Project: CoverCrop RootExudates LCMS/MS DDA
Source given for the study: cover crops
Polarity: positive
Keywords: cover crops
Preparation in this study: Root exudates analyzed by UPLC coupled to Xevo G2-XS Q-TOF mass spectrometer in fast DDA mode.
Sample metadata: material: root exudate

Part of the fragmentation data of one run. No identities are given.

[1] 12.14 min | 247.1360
124.084 100
124.091 83
148.089 22
125.091 19
191.009 8
177.134 6
107.063 6
185.094 6
93.069 4
162.993 4
165.141 4
233.106 4
119.086 4
125.082 4
142.061 4
91.057 4
149.120 4
184.064 4
184.108 4

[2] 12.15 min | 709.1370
507.314 100
371.128 95
359.075 72
555.616 68
443.757 65
568.254 62
623.327 62
400.756 57
339.298 55
329.006 50
368.873 50
616.416 50
617.411 50
402.990 45
527.174 45
532.770 45

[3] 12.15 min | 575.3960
247.251 100
567.633 50
121.099 48
532.224 48
177.112 43
421.102 41
346.803 39
375.246 39
431.355 39

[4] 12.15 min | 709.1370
259.167 100
273.082 80
562.951 55
627.502 51
283.260 45
669.434 45
575.031 43
575.084 43
345.004 41
622.436 41
123.113 39
453.184 39
117.087 37
623.302 37
634.065 37

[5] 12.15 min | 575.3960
575.396 100
397.043 10
406.335 10
375.185 9
394.243 9
288.046 7
344.132 7
260.028 7
334.249 7
140.069 7
153.052 6
367.675 6
491.054 6
557.333 6

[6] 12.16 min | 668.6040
283.264 100
311.297 86
312.295 23
285.854 20
284.267 12
355.067 12
607.564 9
123.042 8
276.903 8
609.060 7
205.092 7
297.820 7
537.299 6
608.966 6
415.143 6
120.962 5
143.083 5
265.229 5
506.790 5
555.171 5

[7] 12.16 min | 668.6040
283.266 100
311.293 50
312.289 16
297.293 12
538.353 11
284.263 8
312.307 8
355.077 5
391.284 5
357.735 5
256.265 4
515.255 4
309.868 3
284.277 3
549.476 3
584.977 3
586.969 3
641.291 2
305.277 2
322.244 2
583.164 2
608.362 2

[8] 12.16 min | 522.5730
193.096 100
71.092 57
235.104 40
300.935 35
419.226 31
279.199 28
340.988 28
477.181 28
133.064 26
441.809 25

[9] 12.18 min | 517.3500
477.271 100
259.138 82
96.926 57
263.120 53
95.088 37
435.852 35
373.966 33
433.320 33
247.053 32
210.921 30
318.209 30
339.142 30
415.884 30
433.232 30

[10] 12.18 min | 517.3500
301.007 100
305.165 92
254.193 87
222.869 68
147.900 65
121.099 51
150.067 51
405.123 49

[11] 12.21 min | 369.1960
105.073 100
207.112 96
165.089 81
179.103 78
165.062 61
298.166 61
189.098 56
193.127 56
73.046 54
213.067 50
195.139 48
281.178 46
128.988 44
324.329 44
315.305 43
181.074 39
227.027 39
139.030 37
169.054 37
233.125 37
249.110 37
309.281 37

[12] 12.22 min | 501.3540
295.171 100
226.161 69
250.946 52
312.167 47
295.184 42
132.986 40
430.278 38
96.925 36
260.977 36
310.142 36
231.089 34
269.187 34
303.221 34
195.026 33
295.158 33
336.787 33

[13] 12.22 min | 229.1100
148.088 100
157.108 15
122.089 10
119.088 7
139.055 7
143.073 6
168.087 5
107.088 5
124.079 5
159.112 5
202.088 5
103.966 5
107.057 5

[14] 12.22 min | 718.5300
577.521 100
578.522 34
578.541 15
265.269 5
579.526 4
710.482 3
651.459 2
123.108 2
282.285 2

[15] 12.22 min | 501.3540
131.097 100
331.161 75
334.800 59
294.085 47
460.390 47
275.109 41
361.280 38
291.238 34
227.201 33
394.442 32
295.178 29
461.210 29
497.953 29
147.006 27
275.157 27
277.162 27
295.165 25
323.013 25
355.213 25

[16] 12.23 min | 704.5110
563.504 100
564.506 41
564.536 12
123.120 7
239.243 6
695.997 5
272.787 4
341.020 3
565.508 3
675.911 3
560.673 3
110.107 3
281.063 3
398.857 3
545.479 3
563.468 3
267.985 2
371.093 2
477.993 2
536.005 2
665.342 2
678.347 2

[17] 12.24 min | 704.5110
563.513 100
564.511 80
563.497 38
565.524 8
429.093 7
592.867 4
434.699 4
137.139 4
184.071 4
686.412 4
373.110 4
149.143 3
281.053 3
458.169 3
591.324 3
612.253 3
111.125 3
207.092 3
347.179 3
371.201 3
463.367 3
69.067 3

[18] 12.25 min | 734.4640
734.473 100
402.900 13
458.267 10
480.265 7
637.603 6
413.189 5
410.901 5

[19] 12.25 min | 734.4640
734.470 100
563.907 7
413.134 5
473.436 5
502.218 4
338.975 4
485.699 4
518.129 4
186.084 3
320.034 3
349.940 3
500.764 3
257.091 3
593.529 3

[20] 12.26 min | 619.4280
390.230 100
291.159 77
329.213 60
409.940 60
578.286 60
488.320 56
225.107 53
229.158 49
307.033 49
239.741 46
247.947 46
311.176 46
561.396 44

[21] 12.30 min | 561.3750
494.819 100
281.152 78
515.261 49
420.310 38
394.192 29
315.204 28
380.888 26
238.131 23
107.977 22
234.995 22
543.386 22
439.800 21
95.086 20
166.089 20
351.045 20
534.339 20

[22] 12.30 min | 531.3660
531.371 100
447.211 5
362.762 5
470.392 4
364.208 4
242.938 4
365.191 4
293.868 4
491.299 4

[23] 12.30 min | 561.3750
71.088 100
148.046 67
504.352 55
248.030 48
363.985 48
550.940 48
439.822 47
543.356 40
269.070 33
301.072 33
221.138 30

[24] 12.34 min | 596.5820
319.236 100
340.366 55
579.606 49
312.335 45
284.264 39
560.476 34
583.870 33
215.102 26
283.257 25
276.939 24
369.317 24
537.529 24
133.087 23
367.368 22
228.041 20
367.354 20

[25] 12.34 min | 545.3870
208.141 100
200.023 78
454.319 70
317.217 64
466.932 60
234.916 56
249.880 50
419.718 50
270.934 48
385.051 42
500.300 42
193.115 40
363.161 40
528.480 40
152.988 36
245.116 36
289.254 36
370.789 36
464.207 36

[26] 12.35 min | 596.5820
596.588 100
340.363 18
340.348 15
283.252 15
276.941 14
205.035 10
569.325 10
550.372 9
135.080 8
150.963 8
367.353 8
341.809 8
415.382 8
447.085 8
206.893 7
284.258 7
529.387 7
283.259 7

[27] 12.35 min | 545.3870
359.265 100
460.167 89
534.999 61
287.007 47
266.884 46
314.281 46
443.786 39
529.159 35
252.908 33
301.179 33
107.968 32
273.124 32
275.238 32
355.095 32
426.288 32
464.207 32

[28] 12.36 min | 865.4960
865.493 100
546.886 5
787.231 5
396.259 5
599.957 3
738.458 3
800.995 3
781.842 2
721.497 2
812.182 2
756.602 2
812.825 2
623.724 2
819.475 2
838.514 2
846.395 2
361.663 2
734.894 2

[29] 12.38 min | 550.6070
122.115 100
258.835 97
479.443 59
83.093 57
138.129 57
216.926 48
541.205 48
95.087 41
306.911 40
296.943 37
109.105 35
308.863 35
71.088 33
99.121 33
320.192 33
353.017 30
159.066 29
405.137 29

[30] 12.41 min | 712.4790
712.487 100
669.443 32
549.489 28
164.018 25
571.475 24
164.006 20
572.483 13
670.456 12
571.453 10
120.971 7
550.486 6
550.518 5
572.451 5
487.958 4
491.080 4
377.098 4
560.761 4
414.217 3
589.497 3
597.156 3
120.951 3
513.192 3

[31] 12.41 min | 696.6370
311.300 100
311.283 32
312.305 21
561.408 10
633.462 7
396.262 5
399.670 5
579.941 5
547.592 5
312.278 4
606.573 4
275.202 4
283.267 4
155.004 4
442.168 4
569.383 4
581.428 4
290.715 4
573.012 4
614.955 4
636.936 4
324.155 3

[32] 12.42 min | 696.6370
311.296 100
312.306 17
662.445 10
311.258 6
566.871 5
680.442 4
266.149 4
328.205 3
581.257 3
383.056 3
277.150 3
600.504 3
679.341 3
418.340 3
549.457 3
609.454 3

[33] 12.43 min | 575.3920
575.388 100
317.152 49
109.103 46
343.066 38
316.989 36
200.872 35
389.295 33
423.202 33
385.851 31
535.353 27
557.157 27
134.098 25
344.913 25
492.948 25
570.069 25

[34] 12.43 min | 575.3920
325.022 100
446.287 97
167.107 90
447.314 86
494.000 86
356.138 72
437.106 72
123.119 69
351.224 69
375.196 69
473.423 65
135.114 62
346.138 62
405.022 62

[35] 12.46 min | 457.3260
439.163 100
213.017 79
193.077 76
329.217 74
244.134 66
415.316 61
240.994 58
135.078 53
151.106 53
261.129 53
283.266 53
298.917 53
412.277 53
331.151 50
288.158 47
299.018 47

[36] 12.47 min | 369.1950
109.067 100
207.098 95
352.272 61
237.145 46
109.075 44
253.103 44
267.120 44
206.094 42
235.130 42
301.175 42
239.095 40
121.104 39
195.091 39
335.214 39
183.058 37
239.130 37
187.027 35
295.175 35
206.086 33
163.083 33
305.172 33
93.065 32

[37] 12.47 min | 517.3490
517.348 100
185.993 45
313.113 45
477.339 26
244.852 22
386.178 18
474.387 16
477.758 16
191.032 15
177.161 14
175.011 13
202.022 13
224.978 13
432.077 13
501.098 13
178.165 12
460.259 12
515.402 11

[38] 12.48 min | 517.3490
213.017 100
279.166 82
281.058 74
431.806 74
303.108 67
315.164 62
320.092 62
127.112 51
392.943 49
256.820 46
335.172 46

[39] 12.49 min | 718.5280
577.522 100
578.519 51
577.540 33
340.303 8
454.298 5
133.088 4
603.515 3
644.437 3
95.088 3
197.014 2
149.010 2
238.969 2
199.904 2

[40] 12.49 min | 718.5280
577.520 100
578.526 44
577.497 20
577.555 15
576.516 8
326.291 7
460.190 6
579.530 4
672.324 3
491.156 3
341.308 3
222.929 3
589.131 3
265.249 3
238.896 3
578.476 3
455.925 2
462.297 2
578.013 2
458.268 2

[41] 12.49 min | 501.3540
501.350 100
257.074 57
373.923 47
295.184 40
277.158 37
359.178 30
107.969 24
484.276 23
247.090 22
296.103 20
121.099 19
322.196 18
479.113 18
112.048 17
158.977 17
272.971 17
379.800 16
181.021 15
247.213 15
299.079 15
441.235 15
461.209 15

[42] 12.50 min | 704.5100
563.508 100
564.528 29
564.494 24
567.449 6
664.474 6
480.862 6
455.743 5
610.882 4
340.185 4
251.241 3
268.106 3
670.109 3
686.956 3
135.088 3
368.680 3
358.983 3
524.834 3
233.037 2
355.173 2
394.250 2
493.359 2
240.237 2

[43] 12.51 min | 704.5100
563.512 100
564.508 36
563.489 35
563.533 18
564.490 10
525.592 6
532.377 5
98.988 5
327.308 4
494.923 4
429.081 4
586.023 4
185.197 3
217.194 3
313.272 3
438.290 3
688.141 3
163.144 3
487.440 3
563.577 3
574.654 3
607.395 3

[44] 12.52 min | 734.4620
734.469 100
622.401 4
574.907 3
344.852 3
177.042 3
242.173 3
481.247 2
431.120 2
549.358 2
184.074 2
237.071 2
480.250 2
157.125 2
485.860 2
563.348 2

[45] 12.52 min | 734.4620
660.039 100
478.216 76
329.160 69
142.958 67
693.456 67
652.965 61
449.094 56
265.159 44
530.943 44
512.060 43
693.503 43
459.712 37
479.235 37
604.715 35
722.893 35
619.110 33

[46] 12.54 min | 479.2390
318.161 100
318.176 45
157.061 38
205.025 37
319.163 35
317.155 26
367.143 25
177.054 19
247.055 18
156.055 16
319.181 16
206.038 14
156.048 14
156.063 12
391.306 12
423.203 11
103.013 11
361.242 10
367.161 10
239.148 9
185.096 9
206.047 9

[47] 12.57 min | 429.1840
317.087 100
204.970 48
389.230 47
287.131 18
325.087 17
318.081 16
429.190 13
151.148 13
271.136 13
323.121 13
160.012 12
205.123 12
183.038 11
267.982 11
272.975 11
318.097 11
369.298 11
394.183 11
204.961 9

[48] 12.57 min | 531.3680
151.116 100
300.197 39
269.038 37
133.093 32
484.295 31
417.246 28
484.986 26
498.461 23
334.048 20
259.049 18
503.219 18
73.026 17

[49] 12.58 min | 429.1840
317.092 100
318.084 27
118.979 16
80.951 15
257.082 13
82.944 12
317.072 11
139.034 10
204.966 10
318.781 10
383.153 10
178.061 10
411.152 10
411.188 10

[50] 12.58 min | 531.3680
120.048 100
484.532 87
123.120 68
291.163 63
332.181 55
491.077 55
308.294 53
333.003 53
379.081 53
490.345 50
143.142 47
210.976 47
257.137 47
289.108 47
440.476 47
441.155 47
478.146 47
495.289 47

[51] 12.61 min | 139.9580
100.077 100
80.976 61
80.971 23
100.090 18
98.969 13
98.987 10
58.030 6
82.065 5
115.057 5

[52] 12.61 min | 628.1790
355.071 100
371.104 32
223.065 23
356.074 23
429.087 12
281.051 11
266.999 7
430.092 6
341.022 5
297.082 4
372.100 4
429.102 4
223.053 4
342.027 3
224.065 2
224.075 2
341.000 2

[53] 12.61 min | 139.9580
100.077 100
80.972 20
80.977 17
98.983 9
98.062 7
71.051 6
58.032 5
99.009 4
67.042 4
69.033 4
84.055 4

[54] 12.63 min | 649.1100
649.119 100
631.560 8
386.181 8
135.077 7
563.363 7
566.949 7
603.231 7
519.883 6
568.948 6
277.021 6
257.083 6
336.988 6
457.995 6

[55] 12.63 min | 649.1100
649.108 100
639.947 41
452.143 29
372.838 26
419.076 25
621.416 22
463.007 20

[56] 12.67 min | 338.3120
135.119 100
69.071 97
121.104 87
97.100 87
93.073 86
109.103 77
81.072 75
149.135 73
107.084 60
95.086 59
83.087 54
107.091 52
97.063 45
67.055 40
111.119 38
321.321 33
123.115 31
125.096 30
111.083 25
114.094 23
93.065 23
137.135 23

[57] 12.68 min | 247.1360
124.085 100
124.092 26
148.093 16
66.041 15
148.083 11
83.060 6
125.088 6
165.115 6
207.029 5
189.108 5
173.054 3
189.120 3
107.057 3
88.021 2
103.053 2
125.096 2
125.083 2
126.091 2
201.043 2

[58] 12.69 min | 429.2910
303.153 100
181.048 81
310.863 78
142.064 69
357.761 67
195.000 58
156.999 56
309.008 56
361.305 56
389.302 53
421.321 53
191.086 50
210.084 50

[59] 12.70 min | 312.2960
74.095 100
253.108 81
93.076 79
231.112 79
271.071 69
272.288 69
136.080 62
125.061 50
74.101 44
149.059 44
104.995 42
139.011 42
130.125 40
85.105 38
151.148 38
172.094 38
207.209 38
217.116 38
235.096 38

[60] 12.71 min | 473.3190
401.318 100
473.314 89
213.012 70
245.073 50
307.111 48
167.051 46
158.010 44
296.927 43
329.022 37
342.088 37
153.054 35
181.029 33
189.044 33

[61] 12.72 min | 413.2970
395.022 100
229.948 81
225.128 58
364.422 39
161.016 33
353.056 33
217.113 31
249.007 30
326.981 29
396.353 27
384.176 25
193.114 21

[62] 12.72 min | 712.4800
571.473 100
164.006 95
669.446 63
683.958 32
670.458 32
572.463 31
572.485 28
669.491 23
549.481 21
630.989 19
324.214 17
568.246 17
565.147 16
653.477 16
572.450 16
247.068 14
545.299 14
668.123 14
373.076 13
535.865 13
544.299 13
545.321 13

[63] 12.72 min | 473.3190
354.782 100
368.837 90
307.884 76
173.091 60
161.014 48
271.127 45
433.360 43
